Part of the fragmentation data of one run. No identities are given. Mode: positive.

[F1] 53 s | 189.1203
strong (>30%): 132.0998 143.1169 171.1075
medium (5-30%): 133.1095 162.0352 170.0815 170.1113 171.2016 172.0402 173.1231

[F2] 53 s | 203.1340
strong (>30%): 132.0995 203.1375
medium (5-30%): 93.0679 143.9328 157.1302

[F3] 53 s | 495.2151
strong (>30%): 214.0730 244.0825 262.0959 290.0880 449.2164 450.2189
medium (5-30%): 159.0865 212.0353 215.0796 233.0974 263.0902 272.0814 286.0834 289.0728 289.1838 291.1005 297.2442 374.1470 396.0000 449.2690 474.2192 495.2098

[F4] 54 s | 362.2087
strong (>30%): 228.1198
medium (5-30%): 86.0931 156.0756 157.0734 230.0728 231.0853 242.1455 247.1362 281.1132 302.1357 304.1653 344.1996
weak (<5%): 228.0271

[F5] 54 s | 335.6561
strong (>30%): 188.1237 203.0681 206.1388
medium (5-30%): 95.0507 172.0044 175.0677 206.1857 212.0377 219.1348 228.1187 229.1109 230.0442 234.9125 247.1206 258.0619 260.0505 261.0717 273.0624 278.0634 317.1103 318.8790 334.1554

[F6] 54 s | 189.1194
strong (>30%): 132.1043 143.1127 189.1201
medium (5-30%): 147.0069 152.1068 166.9816 170.1152 172.0361

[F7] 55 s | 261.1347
strong (>30%): 243.1315 261.1322
medium (5-30%): 86.0953 129.0661 132.1024 169.0605 172.1201 197.1270 203.0735 225.1188 242.1506
weak (<5%): 215.1484

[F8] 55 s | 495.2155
strong (>30%): 214.0779 244.0854 374.1530 449.2188
medium (5-30%): 170.0162 186.0794 206.1334 232.0891 233.0827 262.0946 264.0991 269.9557 289.2112 289.3578 290.0918 290.2169 303.1321 308.1102 393.9862 449.2700 449.3509 450.2228

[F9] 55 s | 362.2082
strong (>30%): 228.1177
medium (5-30%): 156.0755 157.0844 158.0878 167.0902 188.1218 189.1211 203.1361 206.1374 212.1030 228.1658 229.1274 230.1098 242.1319 247.1414 248.0838 343.1957 344.1408 360.2450
weak (<5%): 133.0496

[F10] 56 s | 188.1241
strong (>30%): 188.1245
medium (5-30%): 86.0948 132.1027 133.1024 143.1166 159.9655 163.9677 164.9383 177.9608
weak (<5%): 131.0750

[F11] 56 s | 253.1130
strong (>30%): 206.1412 207.1384 253.1163
medium (5-30%): 166.0836 207.0526 209.0386 225.1111 244.0810 248.9944 251.1032
weak (<5%): 209.1124 209.9804

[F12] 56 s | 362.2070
strong (>30%): 228.1207
medium (5-30%): 156.0798 157.0586 157.0814 158.0859 175.0678 185.0515 185.1154 229.1316 230.1289 242.1509 315.2198
weak (<5%): 229.2174 230.0736 231.0797 231.2167 253.0977 284.1715 344.2159

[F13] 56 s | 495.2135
strong (>30%): 244.0817 290.0876 374.1421 449.2141 450.2176
medium (5-30%): 206.0300 206.1547 214.0715 228.1146 232.0846 272.1476 288.1885 289.1769 290.1636 292.1268 317.1797 347.1496 369.1825 376.1464 393.1623 416.1780 448.8720

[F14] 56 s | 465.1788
strong (>30%): 188.1256 204.0577 261.1490 335.1269
medium (5-30%): 132.0984 153.9919 175.0913 183.1103 206.1344 207.1434 225.1078 228.1005 238.0393 243.1281 244.1405 252.0472 262.1410 267.0230 299.0470 316.1006 369.0406 463.1968

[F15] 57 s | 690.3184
strong (>30%): 244.0824 485.1942 486.1972
medium (5-30%): 169.0217 196.0670 231.0975 262.0975 273.0756 280.0562 282.0553 298.0711 319.1576 374.1482 383.1843 392.1552 413.1930 449.2141 450.2244 485.2886 487.1977 488.1598 602.1076

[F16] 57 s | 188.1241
strong (>30%): 188.1248
medium (5-30%): 110.0731 132.1024 141.0986 145.9308 170.1164
weak (<5%): 102.0487 165.1152

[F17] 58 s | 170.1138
strong (>30%): 170.1162
medium (5-30%): 95.0494 126.0899

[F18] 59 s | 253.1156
strong (>30%): 206.1421 207.1399
medium (5-30%): 120.0785 166.0896 172.1228 188.1185 189.1008 208.1494 233.0539 235.0158 235.1096 236.1113

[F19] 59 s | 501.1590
strong (>30%): 296.0331 463.1962 465.1895
medium (5-30%): 188.1261 212.0394 228.1141 229.1165 233.0507 258.0662 260.0536 261.0594 294.0815 294.1472 294.1888 296.0894 297.0885 297.1641 298.0287 335.1342 390.1263 447.1371 466.1910

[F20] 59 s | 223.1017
strong (>30%): 97.9660 119.0475 120.0789 141.9568 165.0563 176.1085 181.0699 188.1270 205.0343
medium (5-30%): 170.1180 177.1028 214.0699

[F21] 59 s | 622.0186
strong (>30%): 225.0490 226.0757 228.1212 229.9176 244.1005 245.9374 276.9255 287.0920 288.9518 331.9516 351.9560 353.9730 364.0369 390.1759 393.9674 417.2396 477.9807 540.0104 558.0084 575.1456 606.2047
medium (5-30%): 263.8672

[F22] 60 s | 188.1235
strong (>30%): 146.0587 170.1167 188.1252
medium (5-30%): 102.0508 118.0665 124.0758 144.0448 170.0621

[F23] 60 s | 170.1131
strong (>30%): 152.1033 170.1165
medium (5-30%): 111.9638 126.0878 160.0474

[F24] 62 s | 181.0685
strong (>30%): 181.0699
medium (5-30%): 129.0965 130.0603 136.0710 139.0393 139.9618 141.9590 157.9684 158.9657 170.0004

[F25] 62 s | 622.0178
strong (>30%): 622.0219
medium (5-30%): 172.9425 179.1134 229.1224 243.1264 269.9345 295.0363 311.9748 329.9647 331.9677 352.9489 374.1408 398.9525 414.9549 416.1096 416.9537 418.1881 418.2197 585.1385
weak (<5%): 268.0629 274.9187 291.9491

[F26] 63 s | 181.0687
strong (>30%): 181.0704
medium (5-30%): 110.0721 113.9632 132.0749 137.0955 140.9626 156.9743 158.9057 162.0213 163.9814

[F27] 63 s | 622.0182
strong (>30%): 170.0546 215.0992 228.1222 228.9064 247.9388 267.9396 269.9364 295.1906 296.9388 312.9290 371.9873 393.9631 455.9831 478.0015 540.0030
medium (5-30%): 204.9736 298.0128 309.9526 327.9498 393.9890 465.1781 558.0383

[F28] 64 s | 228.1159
strong (>30%): 228.1195
medium (5-30%): 116.0682 183.1091
weak (<5%): 84.0418 118.0865 142.9643 163.9684 211.1077

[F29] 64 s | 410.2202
strong (>30%): 206.1367
medium (5-30%): 188.0698 205.0958 207.1419 226.8850 235.1110
weak (<5%): 101.1090 102.0558 116.0715 120.0724 205.1522 208.1358 239.1458 311.1277 312.1215 383.0374 403.1791

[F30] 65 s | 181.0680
strong (>30%): 181.0693
medium (5-30%): 97.9699 100.9279 113.9636 139.0361 139.9606 141.9653 159.9681 165.1056

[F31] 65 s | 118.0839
strong (>30%): 118.0838
medium (5-30%): 77.0595 101.0554

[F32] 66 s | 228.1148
strong (>30%): 183.1102
medium (5-30%): 95.0819 116.0638 129.0999 130.0071 167.9790 169.0426 183.1691 185.0406 211.1016

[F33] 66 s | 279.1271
strong (>30%): 84.0415 116.0707 136.0743 144.0960 189.0688 220.0946 237.9933 263.0987
medium (5-30%): 149.0372 217.0936 261.1006 262.1049

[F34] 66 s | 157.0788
strong (>30%): 157.0824
medium (5-30%): 96.0802

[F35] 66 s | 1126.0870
strong (>30%): 188.0720 205.0968 922.0103
medium (5-30%): 189.0716 206.0989 206.1389 208.0887 228.1132 273.9174 446.9498 563.8033 842.4593 923.0145
weak (<5%): 433.9392 563.0641 567.4487 632.0288 679.4915 830.8351 884.4563 910.9920 927.2300

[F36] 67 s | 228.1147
strong (>30%): 87.0949 115.0811 115.0914 116.0619 118.0872 145.9532 183.1098 185.0404 209.1621
medium (5-30%): 113.0934

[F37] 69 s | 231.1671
strong (>30%): 86.0945 231.1655
medium (5-30%): 86.1125 87.8679 112.0853 116.0749 118.0821 138.0351 158.1102 171.0680 184.1177 186.1119

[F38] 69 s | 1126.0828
strong (>30%): 188.0689 205.0954
medium (5-30%): 188.0977 189.0721 922.0228
weak (<5%): 146.0899 159.0846 160.0695 205.1805 206.1148 208.0894 229.9190 249.0853 319.9391 417.1606 635.9796 734.4878 758.0076 772.4039 888.0691 983.1659 1010.8121

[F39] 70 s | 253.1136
strong (>30%): 89.0597 166.0843 198.1395
medium (5-30%): 207.1051

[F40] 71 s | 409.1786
strong (>30%): 205.0959 206.1378
medium (5-30%): 156.0549 170.0644 170.1115 188.0765 204.1226 205.1335 206.0913 228.1111 261.0544 362.0836

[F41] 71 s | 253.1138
strong (>30%): 120.0796 133.0823 166.0858 177.1022 207.1168 236.9269
medium (5-30%): 139.0467 226.1662 229.7517

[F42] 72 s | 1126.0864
strong (>30%): 188.0695 205.0951 922.0200
medium (5-30%): 206.0989 228.1161 365.9172 468.6851 545.9512 679.9398 788.6480 790.0106 795.5421 923.0134 1037.8752
weak (<5%): 144.0775 146.0616 641.6982 704.9528 799.5891 809.4996 932.8586 1082.6962

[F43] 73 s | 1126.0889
strong (>30%): 188.0691 205.0970 922.0118
medium (5-30%): 189.0710 206.1011 207.1399 208.0903 227.0727 320.9122 390.1599 544.6254 737.8046 752.9709 805.0812 874.9612 907.9292 921.9392 922.2675 923.0599 923.9943 929.8938 944.6294

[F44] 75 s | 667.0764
strong (>30%): 622.0242
medium (5-30%): 249.0667 290.9233 292.9383 305.0327 360.0956 386.0938 393.9684 415.9663 426.9740 430.9583 475.9933 514.9913 540.0001 578.0016 622.1798 623.0419
weak (<5%): 455.9721 456.9731 479.9548 622.1279

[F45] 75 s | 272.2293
strong (>30%): 227.1698
medium (5-30%): 116.0668 174.0017 183.1115 209.1710 229.9475 248.9954 254.1351

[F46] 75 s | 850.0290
strong (>30%): 808.0001 809.0040
medium (5-30%): 116.0734 170.0783 319.9329 339.9356 360.9428 400.9468 404.8522 416.0417 431.9417 461.9624 480.6657 509.9245 622.0273 636.1688 643.2482 646.0326 650.1124 675.9902 708.1025 758.1313

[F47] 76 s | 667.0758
strong (>30%): 622.0270
medium (5-30%): 205.0877 206.0990 269.9332 274.0022 311.9359 331.9480 413.9615 416.9708 463.1129 476.0040 476.9968 477.9933 540.0088 550.1474 623.0249 625.9896
weak (<5%): 332.9296 375.9526 504.0777

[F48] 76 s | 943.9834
strong (>30%): 205.1005 227.0820 250.0560 403.0466 404.1429 442.9177 453.9178 537.1228 538.8882 563.6868 600.0516 690.5951 708.9266 740.9177 892.9969 893.9160
medium (5-30%): 383.1534 463.0533 803.8630 827.5140 843.1346 892.7347

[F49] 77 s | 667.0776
strong (>30%): 622.0218
medium (5-30%): 227.0894 253.8979 274.9368 276.0852 290.9220 329.9605 331.9566 351.9554 418.8653 431.1714 540.0003 543.6334 622.1369 622.2042 623.0294 623.1580 624.0390
weak (<5%): 455.9888 461.8203 597.0770

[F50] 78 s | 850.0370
strong (>30%): 228.1218 554.8771 675.9815 807.9968 850.0421
medium (5-30%): 170.0717 188.0672 205.1041 359.9437 431.9599 460.9940 500.9924 523.9542 544.0609 596.7079 600.9786 639.1498 644.0881 676.9866 713.9429 718.6296 808.9957

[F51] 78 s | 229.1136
strong (>30%): 116.0677 118.0840 183.1116 229.1170
medium (5-30%): 84.0570 86.0931 114.9709 115.0822 117.9336 132.1109 138.0965 147.1077 186.9538 187.9572 211.1082

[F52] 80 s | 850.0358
strong (>30%): 807.9965 809.0075
medium (5-30%): 133.1013 205.0932 227.9143 228.1155 299.9127 336.1486 381.1255 434.0744 504.9234 506.8281 545.1046 546.0947 570.0984 582.0808 582.9097 675.9788 696.9913 743.6695 808.0703 850.0438

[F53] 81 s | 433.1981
strong (>30%): 188.0712 205.1024 227.0753 228.1198
medium (5-30%): 132.0799 171.0641 186.0778 189.0674 205.0708 208.1475 209.1633 210.0552 226.1074 228.1625 275.0737 299.1651 349.0875 370.0035 380.1498
weak (<5%): 229.1176

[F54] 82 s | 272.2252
strong (>30%): 227.1739
medium (5-30%): 125.0909 128.9456 169.0806 174.9368 180.9084 183.1128 209.1650 219.1196 228.1844 243.0204
weak (<5%): 230.0474 255.2406

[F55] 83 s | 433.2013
strong (>30%): 146.0595 188.0690 189.0733 205.0916 227.0782 228.0816 228.1180
medium (5-30%): 144.0789 170.0597 202.9363 216.1336 226.0979 227.1746 229.1543 229.1864 231.1682 310.9882 351.1505 360.0969 423.7165
weak (<5%): 227.9472 229.2430

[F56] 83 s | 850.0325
strong (>30%): 675.9819 808.0034 809.0598 850.0436
medium (5-30%): 166.9703 226.0810 228.1277 295.9976 296.8625 326.2409 500.1378 504.8420 545.1077 563.9777 617.0659 689.9967 703.9953 783.1262 808.9606 809.0008 809.1152 835.1447

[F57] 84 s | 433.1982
strong (>30%): 188.0692 205.0968 228.1193
medium (5-30%): 129.0962 133.0835 146.0529 206.0976 227.0811 227.1127 228.0838 228.1693 229.0925 229.1210 230.1526 233.0111 261.1413 262.1420 268.1060 283.0408 397.2278
weak (<5%): 428.2838

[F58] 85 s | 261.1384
strong (>30%): 132.0992 170.0550 198.1140 203.0487 218.1486 233.1498 244.1176 245.0855
medium (5-30%): 86.0961 178.9431 225.1016 246.1179

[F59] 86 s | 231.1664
strong (>30%): 86.0934 119.0930 184.1107 196.0775
medium (5-30%): 118.0837 183.1117

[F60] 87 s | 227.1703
strong (>30%): 183.1100 227.1736
medium (5-30%): 85.0680 86.0939 111.1142 116.0673 118.0851 155.1154 189.1019 209.0904 209.1661 222.8970

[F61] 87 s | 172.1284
strong (>30%): 172.1318
medium (5-30%): 95.0828 120.0892 124.0794 137.0932 154.1277

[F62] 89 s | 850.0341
strong (>30%): 116.0713 228.1204 382.0217 808.0056
medium (5-30%): 243.0925 362.9355 370.9847 411.9396 471.9733 486.0457 496.0132 501.0027 563.9578 575.8936 587.7986 634.0222 635.9766 675.9618 694.0133 775.0729 808.0568 809.9922

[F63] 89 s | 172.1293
strong (>30%): 172.1320
medium (5-30%): 137.0947 154.1225
weak (<5%): 93.0648 131.9288 136.1152 138.1018 144.1005 154.9582 155.1057 155.1233

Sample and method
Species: Homo sapiens
Acquired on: maXis
Preparation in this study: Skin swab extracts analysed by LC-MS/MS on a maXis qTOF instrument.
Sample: material: skin swab extract
Dataset: skin swabs
